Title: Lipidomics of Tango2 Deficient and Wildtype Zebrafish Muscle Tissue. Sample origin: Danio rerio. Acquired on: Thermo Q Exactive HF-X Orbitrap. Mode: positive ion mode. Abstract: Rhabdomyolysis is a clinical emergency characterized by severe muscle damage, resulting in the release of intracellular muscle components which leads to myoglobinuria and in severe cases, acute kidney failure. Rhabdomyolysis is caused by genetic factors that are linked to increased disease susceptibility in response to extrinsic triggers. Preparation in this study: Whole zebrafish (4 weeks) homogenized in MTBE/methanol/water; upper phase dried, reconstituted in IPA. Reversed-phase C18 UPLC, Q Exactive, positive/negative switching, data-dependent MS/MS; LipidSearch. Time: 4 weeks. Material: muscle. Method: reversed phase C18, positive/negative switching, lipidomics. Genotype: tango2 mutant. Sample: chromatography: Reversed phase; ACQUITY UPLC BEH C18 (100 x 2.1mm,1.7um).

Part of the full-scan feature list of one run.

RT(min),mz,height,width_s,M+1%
11.80,664.623,3.1e6,5,-
11.80,828.612,3.0e6,7,-
11.80,810.683,2.8e6,5,-
11.80,717.713,2.0e6,14,57
11.80,844.689,1.9e6,5,-
11.80,782.605,1.7e6,9,-
11.80,742.622,1.3e6,14,-
11.80,641.552,1.2e6,11,-
11.82,748.623,1.5e7,7,46
11.82,689.572,1.3e7,7,46
11.82,663.556,1.2e7,7,48
11.82,795.638,6.3e6,8,-
11.82,822.602,6.1e6,7,46
11.82,407.316,5.0e6,7,-
11.82,944.710,5.0e6,8,63
11.82,779.663,3.9e6,8,-
11.82,711.555,3.6e6,7,-
11.82,681.586,3.5e6,8,48
11.82,685.539,2.7e6,7,-
11.82,792.593,2.4e6,8,-
11.82,333.279,2.1e6,7,-
11.82,641.590,1.5e6,7,-
11.85,828.650,2.3e7,8,52
11.85,657.584,8.5e6,7,47
11.85,562.557,7.5e6,7,40
11.85,820.585,5.0e6,8,52
11.85,586.576,2.9e6,5,-
11.85,487.283,2.1e6,5,-
11.85,299.062,1.3e6,14,-
11.85,729.713,1.0e6,8,-
11.85,755.559,1.0e6,14,-
11.87,656.620,1.5e7,8,51
11.87,638.609,9.0e6,7,46
11.87,818.675,6.4e6,5,61
11.87,824.684,6.4e6,5,-
11.87,698.257,5.8e6,7,65
11.87,693.544,4.3e6,7,-
11.87,800.658,4.0e6,10,47
11.87,688.590,3.0e6,8,-
11.87,698.595,2.2e6,12,-
11.87,856.630,1.9e6,11,-
11.87,620.599,1.8e6,12,-
11.87,225.043,1.4e6,8,-
11.89,651.558,1.5e7,7,44
11.89,683.502,1.2e7,5,46
11.89,627.535,9.6e6,7,-
11.89,361.274,9.2e6,5,-
11.89,647.672,7.7e6,7,43
11.89,970.727,7.0e6,7,71
11.89,794.688,5.0e6,5,54
11.89,287.238,4.3e6,5,-
11.89,269.227,2.5e6,7,-
11.89,672.566,1.9e6,5,-
11.89,592.567,1.9e6,5,-
11.89,910.692,1.7e6,5,-
11.89,425.327,1.3e6,27,-
11.89,655.528,1.3e6,15,-
11.89,743.728,1.2e6,20,-
11.89,724.608,1.1e6,30,-
11.91,551.505,1.8e7,12,40
11.91,619.566,5.3e6,8,40
11.91,845.713,5.2e6,7,54
11.91,939.848,3.9e6,10,77
11.91,575.524,3.7e6,10,44
11.91,359.259,3.2e6,5,-
11.91,699.664,2.6e6,5,-
11.91,659.596,1.6e6,8,-
11.91,919.883,1.6e6,7,-
11.94,612.558,2.1e7,8,42
11.94,601.540,1.7e7,7,40
11.94,387.290,1.6e7,7,29
11.94,591.497,1.2e7,10,39
11.94,613.462,8.8e6,5,45
11.94,639.577,7.6e6,14,-
11.94,627.556,7.1e6,12,-
11.94,878.665,6.3e6,8,58
11.94,633.484,6.2e6,8,37
11.94,649.518,5.6e6,7,41
11.94,633.544,4.3e6,8,49
11.94,586.542,3.2e6,8,-
11.94,411.348,2.8e6,10,-
11.94,621.547,2.7e6,12,-
11.94,644.563,2.5e6,5,-
11.94,1196.064,2.2e6,5,78
11.94,595.531,2.2e6,5,-
11.94,884.676,2.1e6,8,50
11.94,439.379,2.1e6,12,-
11.94,1213.042,1.7e6,5,-
11.94,640.622,1.7e6,10,-
11.94,607.471,1.4e6,5,-
11.94,265.253,1.2e6,7,-
11.96,892.680,6.6e6,10,54
11.96,628.556,6.5e6,12,-
11.96,588.573,5.2e6,8,30
11.96,704.559,4.1e6,8,-
11.96,752.558,3.5e6,7,-
11.96,589.554,3.4e6,8,-
11.96,467.410,3.2e6,10,-
11.96,392.293,2.3e6,14,-
11.96,736.582,1.5e6,8,-
